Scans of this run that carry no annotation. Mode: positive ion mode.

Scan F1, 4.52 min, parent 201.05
[98.986:100] / [127.017:16]

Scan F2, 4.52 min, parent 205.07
[60.082:14] / [85.030:100] / [86.034:5] / [121.031:6] / [149.025:40] / [205.071:7]

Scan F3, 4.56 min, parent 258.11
[60.082:13] / [86.098:21] / [104.109:100] / [125.002:20] / [184.076:4] / [258.113:30]

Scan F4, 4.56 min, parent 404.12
[97.031:8] / [112.052:28] / [136.064:18] / [149.047:100] / [150.047:37] / [151.026:34] / [151.044:9] / [152.027:8] / [360.242:27] / [361.245:43]

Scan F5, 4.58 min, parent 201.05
[88.077:7] / [98.986:100] / [127.017:14]

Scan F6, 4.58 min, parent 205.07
[60.046:8] / [73.034:7] / [73.911:5] / [85.030:100] / [113.879:11] / [137.094:8] / [149.026:38]

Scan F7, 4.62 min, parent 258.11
[60.082:8] / [86.098:14] / [104.109:100] / [125.002:18] / [184.075:7] / [258.114:20]

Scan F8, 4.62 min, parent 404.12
[97.030:19] / [112.052:39] / [136.064:22] / [149.047:100] / [150.047:37] / [151.026:61] / [151.044:21] / [169.037:11] / [360.242:24] / [361.242:34]

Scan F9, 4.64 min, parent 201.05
[88.077:8] / [98.986:100] / [127.017:12]

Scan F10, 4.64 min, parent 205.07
[57.071:6] / [60.082:16] / [85.030:100] / [149.025:40] / [205.071:11]

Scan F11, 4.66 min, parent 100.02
[53.040:8] / [55.056:37] / [59.051:4] / [69.035:100] / [70.039:12] / [71.051:7] / [72.880:6] / [81.072:28] / [83.051:27] / [83.087:8]

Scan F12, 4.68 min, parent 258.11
[60.082:9] / [86.098:18] / [104.109:100] / [125.002:16] / [184.076:8] / [258.113:16]

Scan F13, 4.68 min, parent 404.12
[97.030:20] / [112.052:31] / [149.047:100] / [150.047:27] / [151.026:60] / [151.044:8] / [152.026:8] / [153.023:7] / [360.241:8] / [361.245:17]

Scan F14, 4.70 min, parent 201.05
[55.056:5] / [57.071:6] / [67.056:5] / [69.035:8] / [88.077:12] / [98.986:100] / [102.093:6] / [127.017:15] / [136.933:5] / [154.944:5]

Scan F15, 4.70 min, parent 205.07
[55.065:4] / [57.071:7] / [60.082:9] / [85.030:100] / [87.046:4] / [95.932:5] / [149.026:34] / [205.071:8]

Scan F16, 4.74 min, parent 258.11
[60.082:15] / [86.098:29] / [104.109:100] / [125.002:27] / [184.076:9] / [258.113:11]

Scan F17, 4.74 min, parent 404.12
[97.030:21] / [112.052:51] / [136.064:12] / [149.047:100] / [150.048:32] / [151.026:55] / [151.044:12] / [169.037:12] / [360.240:39] / [361.244:33]

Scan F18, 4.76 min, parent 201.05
[57.071:5] / [69.035:5] / [88.077:15] / [98.986:100] / [102.093:5] / [127.017:11] / [137.966:5] / [154.943:4]

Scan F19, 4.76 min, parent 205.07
[57.071:7] / [60.046:7] / [60.082:19] / [85.030:100] / [149.025:53] / [150.028:5] / [205.071:16]

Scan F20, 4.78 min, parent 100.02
[53.040:8] / [55.056:38] / [69.035:100] / [70.039:8] / [71.051:11] / [81.071:33] / [83.051:25] / [83.087:8]

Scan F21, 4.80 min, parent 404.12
[97.030:17] / [112.052:28] / [149.047:100] / [150.047:33] / [151.026:50] / [151.044:19] / [152.027:9] / [360.243:19] / [361.244:31] / [362.242:8]

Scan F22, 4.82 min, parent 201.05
[57.071:6] / [67.056:8] / [69.071:7] / [74.062:5] / [81.071:5] / [88.077:16] / [98.986:100] / [102.093:6] / [104.109:6] / [127.017:14]

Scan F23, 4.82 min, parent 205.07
[60.046:5] / [60.082:7] / [85.030:100] / [121.030:4] / [136.933:6] / [149.025:42] / [205.072:5]

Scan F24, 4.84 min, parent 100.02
[53.040:6] / [55.056:42] / [69.035:100] / [70.038:16] / [71.051:10] / [79.056:5] / [81.072:23] / [83.051:19] / [83.087:18] / [89.977:6]

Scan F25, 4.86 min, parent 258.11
[60.082:5] / [78.006:4] / [86.098:11] / [89.978:4] / [104.109:100] / [113.875:6] / [118.947:4] / [125.002:17] / [250.947:5] / [258.112:7]

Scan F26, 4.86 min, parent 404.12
[97.030:17] / [112.052:28] / [149.047:100] / [150.046:29] / [151.026:35] / [151.044:15] / [152.026:8] / [167.058:9] / [360.240:34] / [361.244:35]

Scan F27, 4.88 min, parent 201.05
[55.056:10] / [57.071:10] / [67.056:11] / [69.035:14] / [69.071:12] / [81.072:9] / [88.077:20] / [98.986:100] / [102.093:11] / [127.018:12]

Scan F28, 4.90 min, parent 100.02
[53.040:5] / [55.056:32] / [69.035:100] / [70.038:5] / [71.051:10] / [77.929:5] / [79.056:5] / [81.072:22] / [83.051:13] / [83.087:8]

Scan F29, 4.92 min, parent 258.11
[60.082:12] / [86.098:16] / [104.109:100] / [125.002:23] / [184.076:5] / [258.112:16]

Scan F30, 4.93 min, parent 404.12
[97.030:9] / [112.052:24] / [136.064:14] / [149.047:100] / [150.047:28] / [151.026:48] / [151.044:9] / [360.242:35] / [361.243:42] / [362.241:9]

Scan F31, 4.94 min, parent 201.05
[55.056:12] / [57.071:13] / [69.035:14] / [69.071:11] / [81.072:10] / [88.077:20] / [98.986:100] / [102.093:13] / [104.109:11] / [127.017:15]

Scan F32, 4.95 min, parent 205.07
[57.071:10] / [60.046:6] / [60.082:11] / [72.881:6] / [81.067:6] / [85.030:100] / [87.081:6] / [89.977:6] / [149.025:81] / [169.883:7]

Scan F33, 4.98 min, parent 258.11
[60.082:12] / [86.098:23] / [104.109:100] / [125.002:23] / [184.076:5] / [258.113:19]

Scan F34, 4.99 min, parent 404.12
[97.030:15] / [112.052:27] / [136.064:15] / [149.047:100] / [150.046:28] / [151.026:34] / [151.043:9] / [360.242:43] / [361.244:41] / [372.101:8]

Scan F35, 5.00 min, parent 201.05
[55.056:9] / [57.071:10] / [67.056:9] / [69.035:8] / [69.071:10] / [81.072:7] / [88.077:25] / [98.986:100] / [136.933:8] / [137.966:18]

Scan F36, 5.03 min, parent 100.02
[53.040:8] / [55.019:6] / [55.056:43] / [59.051:14] / [69.035:100] / [70.038:14] / [71.051:22] / [81.072:28] / [83.051:26] / [83.087:20]

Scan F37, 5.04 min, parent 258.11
[60.082:5] / [86.098:18] / [104.109:100] / [125.002:17] / [258.113:32]

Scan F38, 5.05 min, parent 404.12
[97.030:9] / [112.052:23] / [149.047:100] / [150.046:34] / [151.026:39] / [151.044:8] / [152.026:13] / [167.057:13] / [360.242:19] / [361.244:17]

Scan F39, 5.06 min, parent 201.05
[55.056:12] / [57.072:17] / [69.035:18] / [69.071:11] / [74.062:6] / [88.078:35] / [98.986:100] / [102.093:15] / [127.018:15] / [136.933:10]

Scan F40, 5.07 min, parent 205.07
[57.071:8] / [60.082:11] / [85.030:100] / [102.043:7] / [103.977:6] / [113.876:6] / [113.936:6] / [142.977:6] / [149.025:56] / [163.876:7]

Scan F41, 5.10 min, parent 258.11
[60.082:8] / [86.098:18] / [104.109:100] / [125.002:16] / [184.075:8] / [258.113:19]

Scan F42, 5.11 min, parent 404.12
[97.030:8] / [112.053:29] / [149.047:100] / [150.047:26] / [151.026:45] / [151.044:17] / [167.058:9] / [360.242:22] / [361.243:29] / [362.240:21]

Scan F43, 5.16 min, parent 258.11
[60.082:8] / [86.098:20] / [104.109:100] / [125.002:16] / [184.075:9] / [258.113:15]

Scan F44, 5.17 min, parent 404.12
[97.030:16] / [112.052:20] / [136.064:8] / [149.047:100] / [150.047:27] / [151.026:46] / [151.044:18] / [360.242:26] / [361.243:29] / [362.243:8]

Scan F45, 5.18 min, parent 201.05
[55.056:20] / [57.071:18] / [67.056:20] / [69.035:13] / [69.071:17] / [74.062:16] / [88.077:54] / [98.986:100] / [116.109:10] / [127.017:10]

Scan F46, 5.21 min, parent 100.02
[53.040:7] / [55.056:43] / [58.066:5] / [59.051:5] / [69.035:100] / [71.051:15] / [79.056:6] / [81.072:28] / [83.051:29] / [83.087:22]

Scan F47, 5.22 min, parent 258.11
[60.082:12] / [86.098:20] / [104.109:100] / [125.002:20] / [184.076:5] / [258.113:12]

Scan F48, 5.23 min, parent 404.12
[97.030:24] / [112.052:27] / [149.047:100] / [150.047:31] / [151.026:67] / [151.044:23] / [152.026:10] / [360.240:45] / [361.243:45] / [362.240:8]

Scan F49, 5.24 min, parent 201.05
[55.056:12] / [67.056:15] / [69.035:15] / [69.071:24] / [88.077:30] / [98.977:26] / [98.986:100] / [102.093:11] / [127.017:19] / [136.934:10]

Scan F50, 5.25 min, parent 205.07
[57.071:9] / [60.046:7] / [60.082:15] / [85.030:100] / [113.877:4] / [121.031:4] / [149.025:60] / [205.071:21]

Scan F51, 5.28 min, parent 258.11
[60.082:12] / [86.098:18] / [104.109:100] / [125.002:18] / [184.075:7] / [258.112:27]

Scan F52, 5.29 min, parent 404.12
[97.030:15] / [112.052:27] / [136.064:9] / [149.047:100] / [150.046:33] / [151.026:46] / [151.044:14] / [360.241:39] / [361.242:48] / [362.241:16]

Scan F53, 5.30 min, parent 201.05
[55.056:11] / [57.071:17] / [69.035:13] / [69.071:14] / [81.072:15] / [88.077:48] / [95.087:11] / [98.977:15] / [98.986:100] / [102.093:13]

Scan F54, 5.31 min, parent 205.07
[57.071:19] / [60.082:17] / [72.881:7] / [85.030:100] / [86.033:5] / [104.035:4] / [121.031:6] / [149.025:67] / [205.071:10]

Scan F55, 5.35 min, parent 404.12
[97.030:23] / [112.052:27] / [149.047:100] / [150.048:35] / [151.026:62] / [151.044:11] / [152.025:13] / [360.242:35] / [361.243:58] / [362.239:28]

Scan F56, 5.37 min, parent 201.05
[55.056:11] / [57.071:18] / [67.056:16] / [69.035:13] / [69.072:17] / [88.078:49] / [98.986:100] / [102.093:12] / [104.109:11] / [136.933:12]

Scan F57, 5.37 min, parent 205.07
[57.071:18] / [60.046:5] / [60.082:7] / [85.030:100] / [86.034:7] / [100.004:4] / [121.030:5] / [149.025:86] / [166.903:5] / [205.071:8]

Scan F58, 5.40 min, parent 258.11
[60.082:12] / [86.098:17] / [104.109:100] / [125.002:22] / [184.076:9] / [258.113:18]

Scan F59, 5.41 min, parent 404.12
[97.030:12] / [112.052:10] / [113.877:8] / [149.047:100] / [150.048:23] / [151.026:51] / [151.044:11] / [152.026:7] / [360.242:21] / [361.244:27]

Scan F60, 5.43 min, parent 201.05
[55.056:20] / [57.071:24] / [67.056:20] / [69.035:27] / [69.072:27] / [81.072:21] / [88.077:50] / [98.977:19] / [98.986:100] / [102.093:25]

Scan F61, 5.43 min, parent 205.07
[57.071:20] / [60.046:5] / [60.082:18] / [85.030:100] / [86.033:5] / [121.030:8] / [149.025:74]

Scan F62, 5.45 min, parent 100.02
[53.040:8] / [55.056:42] / [55.058:7] / [69.035:100] / [70.038:10] / [79.056:7] / [81.071:31] / [83.051:31] / [83.087:10] / [89.975:8]

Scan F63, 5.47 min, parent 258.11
[60.082:12] / [86.098:19] / [104.109:100] / [125.002:19] / [184.076:7] / [258.113:17]

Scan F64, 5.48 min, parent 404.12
[97.030:25] / [112.052:26] / [149.047:100] / [150.048:25] / [151.026:51] / [151.044:19] / [152.027:9] / [167.058:9] / [360.242:31] / [361.244:33]

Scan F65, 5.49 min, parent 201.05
[55.056:33] / [57.071:50] / [67.056:31] / [69.035:25] / [69.071:14] / [81.071:23] / [88.077:81] / [95.087:14] / [98.986:100] / [102.093:39]

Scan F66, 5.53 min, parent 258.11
[60.082:10] / [86.098:17] / [104.109:100] / [125.002:19] / [184.076:7] / [258.113:21]

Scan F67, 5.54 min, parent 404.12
[97.030:21] / [112.052:17] / [149.047:100] / [150.048:22] / [151.026:41] / [151.044:22] / [167.058:9] / [360.241:20] / [361.244:21] / [362.243:6]

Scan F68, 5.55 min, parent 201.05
[55.056:35] / [67.056:18] / [69.035:20] / [69.071:35] / [81.035:17] / [88.077:52] / [98.977:36] / [98.986:100] / [102.093:35] / [111.046:16]

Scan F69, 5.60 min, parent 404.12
[97.030:19] / [112.052:18] / [149.047:100] / [150.047:24] / [151.026:59] / [151.044:14] / [152.026:17] / [360.243:21] / [361.244:23] / [362.241:8]

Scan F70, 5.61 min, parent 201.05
[55.056:54] / [57.071:23] / [69.035:21] / [69.071:24] / [88.077:100] / [89.978:17] / [98.977:21] / [98.986:89] / [102.093:50] / [113.880:21]

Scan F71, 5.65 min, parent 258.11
[60.082:10] / [86.098:24] / [98.986:4] / [104.109:100] / [125.002:22] / [184.076:11] / [258.113:15]

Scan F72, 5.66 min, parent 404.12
[97.030:20] / [112.053:19] / [136.064:8] / [149.047:100] / [150.048:28] / [151.026:38] / [151.044:8] / [152.027:9] / [360.242:33] / [361.245:37]

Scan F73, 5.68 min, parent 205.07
[57.071:26] / [60.082:8] / [81.035:7] / [85.030:100] / [89.978:6] / [98.977:5] / [113.878:6] / [121.030:7] / [149.025:100] / [205.072:23]

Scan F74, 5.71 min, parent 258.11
[60.082:8] / [86.098:17] / [104.109:100] / [125.002:22] / [184.076:7] / [258.113:21]

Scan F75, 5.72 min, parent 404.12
[97.030:11] / [112.053:13] / [149.047:100] / [150.047:26] / [151.026:43] / [151.044:12] / [167.058:7] / [360.242:37] / [361.244:47] / [362.237:14]

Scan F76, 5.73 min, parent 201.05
[55.056:39] / [57.071:41] / [67.056:43] / [69.071:36] / [81.072:21] / [88.077:68] / [95.087:16] / [98.986:100] / [102.093:38] / [137.966:20]

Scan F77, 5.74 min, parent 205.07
[57.071:25] / [60.046:6] / [60.082:19] / [72.882:5] / [85.030:96] / [113.876:6] / [121.031:4] / [145.051:5] / [149.025:100] / [205.071:6]

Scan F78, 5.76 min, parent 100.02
[53.040:7] / [55.020:5] / [55.056:37] / [59.897:5] / [69.035:100] / [70.039:7] / [71.051:7] / [81.071:17] / [83.051:12] / [89.978:7]

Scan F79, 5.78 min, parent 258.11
[60.082:10] / [86.098:22] / [104.109:100] / [125.002:23] / [184.076:9] / [258.113:18]

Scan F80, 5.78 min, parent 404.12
[97.030:23] / [112.052:18] / [149.047:100] / [150.047:32] / [151.026:53] / [151.044:19] / [152.026:8] / [360.242:35] / [361.241:34] / [362.241:9]

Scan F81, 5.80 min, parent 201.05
[55.056:42] / [57.071:54] / [67.056:32] / [69.071:38] / [74.062:51] / [81.071:31] / [83.087:29] / [88.077:100] / [98.986:85] / [102.093:72]

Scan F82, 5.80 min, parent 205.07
[57.071:17] / [60.046:8] / [85.030:100] / [113.879:11] / [121.030:12] / [149.025:90]

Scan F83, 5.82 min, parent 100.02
[53.040:9] / [55.056:48] / [61.005:5] / [69.035:100] / [70.038:9] / [71.051:14] / [72.876:5] / [81.072:30] / [83.051:15] / [83.087:17]

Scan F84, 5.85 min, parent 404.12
[97.030:20] / [112.052:8] / [149.047:100] / [150.047:20] / [151.026:33] / [151.043:7] / [167.058:8] / [360.240:32] / [361.245:27] / [362.240:13]

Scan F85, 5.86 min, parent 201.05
[57.071:21] / [69.035:31] / [69.071:22] / [81.071:21] / [88.077:73] / [89.976:20] / [95.087:21] / [98.986:100] / [137.966:25] / [159.948:28]

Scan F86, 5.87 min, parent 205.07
[57.071:17] / [60.082:14] / [62.895:4] / [85.030:100] / [86.033:4] / [121.030:4] / [132.961:5] / [145.051:5] / [149.025:78] / [205.071:5]

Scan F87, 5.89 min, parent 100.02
[53.040:7] / [55.056:40] / [59.051:9] / [69.035:100] / [70.038:9] / [71.051:6] / [79.056:8] / [81.072:36] / [83.051:27] / [83.087:22]

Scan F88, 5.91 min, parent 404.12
[97.030:27] / [112.053:24] / [149.047:100] / [150.047:35] / [151.026:59] / [151.044:10] / [152.026:23] / [360.243:39] / [361.245:41] / [362.242:10]

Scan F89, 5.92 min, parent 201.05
[55.056:39] / [57.071:44] / [69.071:42] / [81.072:31] / [83.051:35] / [83.087:31] / [88.078:49] / [98.977:30] / [98.986:100] / [137.966:26]

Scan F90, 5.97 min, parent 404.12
[97.030:17] / [112.053:13] / [149.047:100] / [150.046:32] / [151.026:56] / [151.044:16] / [152.026:16] / [169.037:17] / [360.241:33] / [361.243:28]

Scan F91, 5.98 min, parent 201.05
[57.071:58] / [67.056:26] / [69.035:21] / [69.072:24] / [74.062:40] / [81.072:23] / [88.078:88] / [98.986:100] / [102.093:43] / [104.109:20]

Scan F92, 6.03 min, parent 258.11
[60.082:10] / [86.098:24] / [104.109:100] / [125.002:22] / [258.112:17]

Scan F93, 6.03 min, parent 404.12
[97.030:13] / [112.052:12] / [149.047:100] / [150.047:25] / [151.026:45] / [151.044:18] / [152.026:13] / [167.058:13] / [360.240:22] / [361.244:27]

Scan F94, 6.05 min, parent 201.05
[55.056:17] / [56.966:19] / [57.071:26] / [67.056:21] / [69.035:19] / [88.077:51] / [95.087:25] / [98.986:100] / [104.109:18] / [113.877:21]

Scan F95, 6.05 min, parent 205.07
[57.071:11] / [60.046:6] / [60.082:9] / [72.881:8] / [85.030:100] / [89.978:10] / [113.875:7] / [118.934:6] / [136.924:8] / [149.025:92]

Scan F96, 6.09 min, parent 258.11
[60.082:6] / [86.098:19] / [104.109:100] / [125.002:16] / [258.113:16]

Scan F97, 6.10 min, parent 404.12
[97.030:15] / [149.047:100] / [150.048:33] / [151.026:95] / [151.044:25] / [152.026:26] / [153.023:13] / [169.037:13] / [360.240:14] / [361.244:32]

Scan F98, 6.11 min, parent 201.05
[55.056:41] / [57.071:48] / [67.056:45] / [69.035:34] / [69.071:43] / [74.062:16] / [81.071:29] / [88.077:75] / [98.986:100] / [102.093:33]

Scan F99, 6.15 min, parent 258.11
[60.082:8] / [86.098:17] / [104.109:100] / [125.002:20] / [184.076:6] / [258.113:21]

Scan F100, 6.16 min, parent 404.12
[97.030:7] / [112.052:17] / [149.047:100] / [150.047:22] / [151.026:25] / [151.043:17] / [152.026:8] / [360.241:19] / [361.245:27] / [362.239:7]

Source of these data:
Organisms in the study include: Bacteria, Fungi
Mass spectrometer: Q Exactive Plus
Study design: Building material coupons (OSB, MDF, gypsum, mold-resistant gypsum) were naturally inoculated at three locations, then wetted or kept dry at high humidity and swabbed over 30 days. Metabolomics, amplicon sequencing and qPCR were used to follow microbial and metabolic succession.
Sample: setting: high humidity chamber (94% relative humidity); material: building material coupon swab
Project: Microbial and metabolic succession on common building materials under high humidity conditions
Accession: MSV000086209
